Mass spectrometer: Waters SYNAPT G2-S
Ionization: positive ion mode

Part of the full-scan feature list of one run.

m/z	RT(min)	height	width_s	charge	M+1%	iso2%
334.132	9.49	5.1e3	429	-	-	-
446.129	9.49	4.6e3	187	-	-	-
430.155	9.49	4.2e3	266	-	-	-
473.128	9.49	3.6e3	16	-	-	-
457.154	9.49	2.5e3	259	1	42	-
318.072	9.49	2.3e3	16	-	-	-
403.144	9.49	1.9e3	18	-	-	-
454.154	9.49	1.8e3	182	1	31	-
419.118	9.49	1.4e3	27	-	-	-
470.130	9.49	1.4e3	80	-	-	-
336.147	9.49	1.3e3	17	-	-	-
544.163	9.49	1.3e3	42	-	-	-
401.129	9.51	2.1e3	213	-	-	-
501.190	9.52	1.2e3	97	-	-	-
277.068	9.59	1.2e3	16	-	-	-
400.136	9.68	1.1e3	11	-	-	-
404.202	10.04	1.1e3	12	-	-	-
400.135	10.18	1.2e3	98	-	-	-
289.084	10.22	1.6e3	8	-	-	-
354.280	10.22	1.2e3	126	-	-	-
765.633	10.33	1.2e3	41	-	-	-
127.074	10.43	1.5e3	51	-	-	-
337.894	11.32	5.8e3	5	-	-	-
470.133	11.46	1.2e3	13	-	-	-
501.190	11.66	1.3e3	64	-	-	-
404.091	11.67	1.6e3	69	-	-	-
316.082	11.71	2.3e3	36	-	-	-
332.057	11.73	1.4e3	117	-	-	-
517.167	11.83	1.2e3	10	-	-	-
457.154	11.93	2.4e3	152	-	-	-
447.131	11.99	1.2e3	69	-	-	-
544.163	12.03	1.3e3	54	1	37	-
316.081	12.14	2.3e3	63	-	-	-
417.859	12.16	3.9e3	5	-	-	-
419.118	12.19	1.4e3	44	-	-	-
291.082	12.23	1.2e3	59	-	-	-
387.092	12.31	1.3e3	29	-	-	-
229.047	12.78	1.7e3	342	-	-	-
497.825	12.83	4.0e3	9	-	-	-
373.135	12.87	1.3e3	25	-	-	-
